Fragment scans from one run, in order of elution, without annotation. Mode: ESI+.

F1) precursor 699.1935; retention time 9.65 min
158.9605 18
176.0614 4
184.0714 4
200.9548 11
216.9208 6
226.9131 11
226.9508 75
242.8551 3
270.9754 6
294.9301 6
331.1660 4
359.8782 4
396.3421 3
421.2132 5
645.3691 7
697.1838 8
697.2420 6
699.1981 100

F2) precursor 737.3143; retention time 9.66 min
135.0044 11
158.9647 23
200.9306 5
200.9534 30
216.9186 6
226.9501 60
227.9436 5
233.9147 6
260.9465 4
261.0858 5
270.9731 25
272.9625 4
294.9372 7
310.9305 5
326.8866 5
336.9218 6
355.0638 6
359.0212 7
383.0092 5
394.8686 5
398.9123 5
672.6312 16
673.6263 6
692.5087 6
734.1601 11
735.1652 6
735.2622 5
737.3217 100

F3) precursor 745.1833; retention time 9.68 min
135.0022 4
158.9636 4
200.9525 37
216.9240 2
218.9242 2
226.9109 2
226.9505 10
270.9739 6
299.0703 2
321.1405 2
336.9134 5
336.9808 2
349.0619 3
404.9112 4
421.1946 2
421.2268 4
469.3335 2
472.9000 2
472.9324 2
673.6385 2
674.6114 2
741.2388 2
743.1794 5
743.2496 4
745.1785 100

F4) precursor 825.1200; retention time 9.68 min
135.0084 4
158.9653 10
176.0665 4
200.9576 9
216.9211 26
218.9162 4
223.0668 4
226.9496 65
270.9771 8
294.9408 8
301.1356 8
316.8771 4
336.9182 5
352.8911 12
362.9169 4
368.8875 6
420.8562 5
422.8602 4
430.9030 7
463.2123 4
488.8564 6
537.1641 4
689.5312 4
694.5355 4
822.1635 4
822.2287 6
823.3054 4
825.1262 100

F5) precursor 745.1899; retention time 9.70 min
135.0008 10
158.9718 3
200.9526 65
216.9280 6
218.9151 3
226.9525 13
265.9669 3
268.9600 3
270.9771 15
284.9123 3
294.9131 5
301.0580 3
321.1671 4
336.9234 16
359.0305 3
404.9176 5
406.9117 3
406.9430 4
421.2423 10
422.2565 3
542.9363 3
673.6375 4
743.1588 12
743.2295 11
745.1900 100

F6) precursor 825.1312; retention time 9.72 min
101.0707 7
135.0071 7
158.9653 26
200.9448 8
216.9190 22
218.9194 8
226.9529 100
232.9212 6
245.0713 12
266.9516 7
270.9747 6
294.8856 6
294.9415 6
301.1449 12
336.8965 6
352.8967 21
362.9281 12
415.0445 7
420.8510 10
420.8892 15
464.8972 7
467.9735 6
498.4060 9
498.9088 6
755.3653 6
822.1478 6
822.2870 8
825.1321 98

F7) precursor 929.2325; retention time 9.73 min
158.9645 1
200.9494 1
216.9270 3
218.9231 1
226.9502 6
270.9783 1
300.0616 2
301.1441 1
352.8903 1
352.9131 1
355.0665 3
356.0646 2
357.0667 2
358.0620 2
359.0297 3
360.0225 1
371.0966 1
372.0984 2
373.0842 1
374.0958 1
420.8482 1
420.8928 1
429.0577 1
430.8834 1
430.9227 1
437.8742 1
667.4424 1
929.2341 100

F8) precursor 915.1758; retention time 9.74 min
134.9847 6
158.9673 23
200.9480 19
202.9686 5
216.8921 5
226.9492 42
226.9931 5
227.9507 7
232.9226 8
268.9656 5
270.9764 18
311.0053 7
326.8904 6
329.2417 5
336.9262 11
352.8848 8
352.9920 5
378.9198 11
380.9500 6
438.8689 5
585.4501 7
913.3497 6
915.1805 100

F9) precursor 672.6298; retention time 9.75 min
135.0030 6
200.9152 6
200.9509 21
216.9285 9
226.9137 6
226.9507 9
349.0603 100
350.0707 11
378.9199 4
670.2441 4
672.6292 50

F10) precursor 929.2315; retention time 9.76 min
158.9586 1
216.9207 1
223.0740 1
225.0300 1
226.9496 2
270.9765 1
285.0173 1
299.0685 1
301.0579 1
301.1432 1
352.9005 1
354.8906 1
355.0707 1
356.0708 1
357.0641 1
359.0367 1
360.0304 1
361.0154 1
362.9226 1
371.1018 1
372.0857 1
373.0865 1
420.8960 1
429.0959 1
430.0953 1
504.1144 1
927.2045 1
929.2318 100

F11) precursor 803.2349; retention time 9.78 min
135.0037 8
158.9593 6
184.0701 6
185.0774 2
200.9541 22
202.9534 3
202.9914 3
216.9251 5
226.9539 35
227.9335 3
270.9523 6
270.9753 10
299.0508 3
300.0661 4
312.0429 3
326.8995 3
336.9333 3
362.9223 6
392.8820 3
397.0139 3
421.9527 3
673.6367 3
749.1700 3
799.1753 3
799.2978 3
801.2501 4
801.3111 4
803.2390 100

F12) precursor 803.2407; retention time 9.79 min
135.0016 6
158.9307 6
158.9644 16
184.0690 5
200.9515 27
216.9219 12
226.9169 10
226.9535 100
270.9319 7
270.9786 19
294.9324 9
301.1326 8
336.9318 15
362.9170 16
392.8833 5
394.8859 7
396.8393 5
404.9101 6
406.9658 5
430.9078 10
463.8918 5
479.1215 5
581.1666 5
672.6430 5
799.2746 7
801.1757 9
801.2504 10
803.2457 99

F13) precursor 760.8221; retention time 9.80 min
158.9629 10
216.9228 13
218.9224 7
226.9501 31
352.8965 7
759.2056 100

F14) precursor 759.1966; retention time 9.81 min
158.9619 5
184.0725 3
200.9495 4
216.8856 2
216.9223 12
218.8992 1
218.9258 2
223.0568 2
225.0434 2
226.8874 1
226.9503 23
227.9541 2
245.0701 1
270.9559 1
285.0037 1
299.0775 2
336.9217 1
352.8956 4
355.0652 1
362.9260 2
420.8859 2
429.0940 1
437.1871 1
535.1535 3
536.1629 2
757.2074 5
757.2455 7
759.1974 100

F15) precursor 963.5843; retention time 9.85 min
226.9495 9
299.1798 27
300.1861 7
301.1384 26
302.1385 8
305.0971 5
685.2687 5
685.4344 100
686.4362 45
687.4343 11

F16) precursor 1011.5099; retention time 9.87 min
349.0558 6
685.4341 100
686.4378 46
687.4398 11

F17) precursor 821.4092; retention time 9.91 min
216.9256 12
226.9530 30
410.8546 5
685.2986 7
685.4311 100
686.3690 11
686.4388 41
687.4346 8
817.2567 9
818.2526 17
819.1276 4
819.2537 21

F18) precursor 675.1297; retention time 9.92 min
200.9515 100
201.9589 8
216.9228 9
226.9527 15
270.9525 5
288.1566 5
314.0948 4
336.9302 14
349.0573 86
350.0522 18
352.0717 4
367.0764 13
672.6282 18
673.5766 5

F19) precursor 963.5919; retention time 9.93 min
216.9214 8
226.9488 19
299.1325 5
299.1826 8
301.1381 32
302.1417 7
362.9197 4
420.8831 5
685.2945 6
685.4304 100
686.4396 49
687.4459 11

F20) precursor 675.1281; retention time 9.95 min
134.9952 8
158.9614 7
192.9286 4
200.9517 100
216.9178 14
226.9458 9
269.9790 5
270.9718 17
336.9074 7
336.9304 10
348.9673 5
349.0582 85
350.0172 7
350.0620 26
367.0681 6
672.5822 7
672.6228 11
673.5175 5
673.5894 9

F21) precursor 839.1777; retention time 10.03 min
158.9608 5
216.9301 2
223.0632 3
225.0407 2
226.8949 2
226.9489 39
227.9541 2
294.9342 4
299.0157 2
299.0549 3
300.0667 2
301.0488 2
355.0641 4
356.0721 3
359.0208 2
360.9937 2
362.9266 10
430.9072 8
498.8974 2
613.1407 2
613.1779 3
835.2003 2
835.2709 3
836.2791 5
837.2491 2
839.1746 100

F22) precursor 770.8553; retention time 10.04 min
158.9621 11
200.9536 4
226.9515 100
294.9345 9
362.9219 21

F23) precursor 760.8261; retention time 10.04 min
101.0599 8
135.0004 5
158.9649 25
184.0706 12
200.9545 19
216.9201 63
218.9200 20
225.0489 4
226.9507 100
227.9531 9
270.9787 4
283.9083 4
285.0104 6
294.9344 9
336.8831 5
336.9178 4
352.8987 20
353.9085 5
354.9061 7
362.9084 8
420.8417 5
420.8820 6
422.8624 6
758.1971 6
759.1995 6

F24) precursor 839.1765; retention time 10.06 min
158.9602 3
200.9485 2
216.9243 1
223.0633 2
226.9514 26
294.9357 2
299.0624 2
301.0581 1
355.0664 3
356.0712 2
357.0634 3
358.0684 1
359.0277 2
361.0190 2
362.9238 7
430.9138 4
498.8968 2
614.1849 1
835.2686 2
836.2686 2
839.1752 100

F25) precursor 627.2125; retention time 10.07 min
158.9620 12
200.9513 5
216.9224 13
218.9225 7
226.9500 22
301.0598 5
301.1380 100
302.1422 20
349.0583 10

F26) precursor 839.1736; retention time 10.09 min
158.9623 1
223.0610 1
225.0452 1
226.0428 1
226.9504 8
294.9323 1
299.0550 2
300.0632 1
301.0599 1
355.0679 2
356.0656 1
357.0652 2
358.0703 1
359.0213 1
360.0295 1
362.9242 2
371.0958 1
372.0924 1
430.9107 1
835.2930 1
837.2597 1
839.1744 100

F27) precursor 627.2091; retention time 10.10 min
158.9647 8
200.9568 5
216.9238 14
218.9172 6
226.9512 19
301.1392 100
302.1410 20
349.0584 11

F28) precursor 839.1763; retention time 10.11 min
158.9647 2
200.9513 1
216.9216 1
223.0625 2
225.0356 1
225.0637 1
226.9500 15
227.0394 1
285.0052 1
286.0118 1
294.9374 1
299.0643 2
300.0656 1
301.0626 1
355.0678 4
356.0655 1
357.0661 2
358.0518 1
359.0328 2
360.0258 1
362.9261 5
371.0954 1
372.1035 1
373.0992 1
430.0894 1
430.9167 3
835.2876 1
839.1753 100

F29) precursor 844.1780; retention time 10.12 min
200.9506 5
226.9506 8
840.1790 51
841.1752 100
842.1759 83
844.1751 21

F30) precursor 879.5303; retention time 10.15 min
158.9639 5
200.9531 16
226.9537 19
270.9590 7
270.9840 9
294.9159 4
336.9282 14
338.9651 5
349.0600 100
350.0366 9
350.0667 16
351.0509 4
362.9444 4
404.9161 9
406.9698 5
474.9419 4
553.3697 16
553.4560 99
554.4564 39
555.4558 7
876.2183 8
877.1506 6
877.2073 18
877.2593 16

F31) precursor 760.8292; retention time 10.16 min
101.0685 4
158.9640 14
184.0658 7
200.9508 11
216.8833 5
216.9224 52
218.9230 17
226.9485 100
227.9506 8
284.9166 7
294.9354 6
301.1379 6
348.9735 5
352.8881 10
354.8920 9
362.9142 5
420.8698 9
437.1962 6

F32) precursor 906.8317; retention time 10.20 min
158.9641 18
200.9529 8
216.9206 4
218.9133 5
226.9509 100
227.9652 7
294.9370 14
362.8419 5
362.9297 34
430.9143 20
498.9010 9
903.0699 5
903.1117 5
903.1641 6
904.1501 5
904.1956 5
905.1582 4

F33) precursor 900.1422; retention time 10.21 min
158.9614 14
175.0348 8
200.9461 9
200.9703 7
216.9234 28
218.9221 12
226.9529 94
270.9785 14
286.9076 6
294.9443 12
298.0285 6
352.8997 17
354.8916 7
362.8963 14
362.9285 23
420.8814 14
422.8520 8
422.8848 7
430.9094 19
488.8882 12
490.8659 8
558.8566 7
608.8842 8
832.5933 7
832.6670 15
833.6649 7
897.1670 9
900.1449 100

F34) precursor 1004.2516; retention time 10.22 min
135.0048 1
158.9648 2
200.9547 2
226.9515 10
270.9783 1
294.9337 1
299.0414 1
300.0610 1
301.1389 1
349.0566 3
350.0688 1
352.8881 1
355.0643 2
356.0662 2
357.0630 2
359.0261 2
360.0185 1
362.9266 5
371.0970 1
373.0963 1
420.8835 1
429.0815 1
430.0665 1
430.9124 4
598.8431 1
1001.1573 1
1001.2294 1
1004.2516 100

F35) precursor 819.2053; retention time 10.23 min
158.9671 3
216.9256 5
218.9233 6
226.9496 21
270.9756 6
299.0573 2
301.1394 4
328.9466 2
343.9151 2
349.0650 2
352.8992 6
354.8136 2
359.0447 2
362.9175 3
404.9099 2
430.1023 3
815.3258 2
816.2764 2
816.9813 3
817.1842 18
819.1965 100

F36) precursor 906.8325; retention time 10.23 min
158.9652 17
216.9188 6
226.9514 100
227.9585 10
228.9558 6
294.9346 22
301.1367 5
362.9233 30
363.9071 4
430.9081 21
498.8892 9
634.8679 5
903.1479 8
903.2259 6
903.3210 4
904.1093 5
904.1870 4
904.3029 4
905.1579 6
905.2121 4

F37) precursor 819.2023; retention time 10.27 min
98.9867 7
133.1034 6
134.9836 7
134.9984 14
158.9674 27
200.9445 7
216.9215 38
226.9500 54
243.9414 10
270.9797 16
271.9604 6
283.9644 6
294.9374 8
336.9210 7
342.8716 7
352.8913 12
354.8915 6
362.9257 9
410.8498 7
430.0573 6
546.8267 6
616.7825 7
815.2106 5
817.1301 11
817.1794 27
817.2853 8
819.2010 100

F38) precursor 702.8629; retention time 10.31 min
158.9630 24
184.0736 11
226.9513 100
294.9357 4
362.9302 12
430.9267 5

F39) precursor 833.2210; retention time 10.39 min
135.0008 2
158.9634 6
200.9251 2
200.9537 6
216.9267 4
218.9176 5
226.9511 29
227.9554 3
271.9801 2
286.9071 3
294.9337 2
299.0622 2
300.0789 2
301.1440 6
352.8786 2
354.8914 2
356.0187 2
358.9204 2
362.9148 5
422.8871 5
430.9066 2
490.8618 2
553.4596 3
676.7454 2
792.8504 2
831.1012 3
831.2109 16
833.2162 100

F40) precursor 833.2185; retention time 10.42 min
134.9995 4
158.8928 4
158.9473 4
158.9672 14
200.9544 5
216.9222 8
218.9135 10
225.0643 5
226.9508 58
227.9474 5
270.9765 5
287.9532 6
294.9338 8
300.0542 8
300.9865 5
301.1142 4
301.1490 8
352.9045 8
354.8454 5
354.9097 4
355.9694 5
362.9282 10
421.8834 5
422.8709 7
430.9114 7
560.9658 4
831.1978 25
833.2170 100

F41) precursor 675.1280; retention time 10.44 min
200.9509 48
226.9494 10
270.9809 6
336.9301 6
348.9934 5
349.0572 100
350.0594 18
367.0614 5

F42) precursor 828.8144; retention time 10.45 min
143.0910 4
158.9670 17
160.9747 5
200.9572 9
216.9211 44
218.9158 29
226.9511 100
227.9545 8
228.9437 5
270.9782 7
286.8812 5
294.9402 7
301.1426 8
352.9014 20
354.9014 11
355.0696 6
362.9260 14
420.8842 15
422.8688 7
430.8842 4
430.9160 4
488.8704 6
617.5180 5
618.5076 4
824.6505 4
826.3547 5
827.1595 4

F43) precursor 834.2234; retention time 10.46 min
132.9928 8
158.9624 15
162.0509 4
218.9168 14
226.9500 100
227.9504 7
294.9363 16
354.9074 4
362.8727 7
362.9227 31
422.8858 10
424.9950 5
430.8734 6
430.9056 15
498.8974 7
831.2052 12
832.0662 4
832.1826 8
832.2315 7
834.2200 47

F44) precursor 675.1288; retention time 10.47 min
135.0053 9
158.9663 7
200.9496 88
216.9198 8
226.9520 20
270.9725 7
336.9239 9
348.9705 9
349.0082 19
349.0563 100
350.0572 19
367.0721 7

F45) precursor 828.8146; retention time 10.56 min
158.9588 6
200.9223 5
200.9467 7
216.9224 45
218.9215 18
226.9485 100
294.9411 6
352.8244 5
352.8987 28
354.8888 9
362.9268 20
420.8770 8
422.8943 7
430.9072 10
472.8835 5
488.8687 4

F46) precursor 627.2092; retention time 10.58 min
158.9649 7
200.9565 5
216.9197 12
218.9144 7
226.9503 18
301.1393 100
302.1424 26
349.0559 16

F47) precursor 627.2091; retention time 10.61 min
158.9655 8
216.9204 10
218.9189 6
226.9506 25
301.0519 5
301.1378 100
302.1435 20
349.0568 19

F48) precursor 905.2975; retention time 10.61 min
158.9663 14
200.9513 6
216.9231 5
226.9516 100
227.9482 7
245.0855 6
294.9371 12
362.9246 25
430.9122 26
498.8654 4
498.9061 8
634.8577 5
683.1992 26
684.2015 27
685.2061 14
686.2014 4
821.1880 4
836.6594 6

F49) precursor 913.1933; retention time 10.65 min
135.0003 4
158.9587 11
162.0535 4
200.9526 11
216.9203 8
226.9521 45
228.9324 4
243.8144 5
256.9677 4
270.9577 6
286.0120 5
300.9064 6
310.9236 4
327.2282 4
336.9240 14
353.8302 4
362.9104 6
378.9103 5
379.9076 6
404.9062 9
472.8289 4
587.5417 18
588.5475 11
687.1882 7
909.2761 6
910.2900 4
911.1993 4
913.1924 100

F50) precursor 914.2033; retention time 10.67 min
135.0081 12
146.9789 3
158.9521 12
176.0764 4
200.9465 16
216.9246 9
218.9198 4
225.0442 5
226.9503 34
227.9604 4
236.9098 3
270.9686 6
312.0517 5
336.9338 6
337.9262 4
362.8871 4
362.9202 5
368.8992 4
376.0386 3
384.9607 3
394.8806 4
420.8641 5
430.9119 4
437.8835 5
587.4911 3
587.5527 14
911.2983 4
914.1989 100

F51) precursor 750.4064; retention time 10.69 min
135.0047 6
208.8898 5
216.9218 13
218.9220 5
226.9475 13
270.9790 12
294.9408 5
421.2327 8
693.3492 4
709.2149 4
709.2621 8
709.3815 100
710.3907 57
711.3789 56
712.3780 17
750.4072 5

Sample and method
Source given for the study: animalia
Instrument: maXis
Preparation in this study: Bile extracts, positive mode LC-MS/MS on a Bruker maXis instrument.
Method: positive mode LC-MS/MS, maXis
Material: bile
Data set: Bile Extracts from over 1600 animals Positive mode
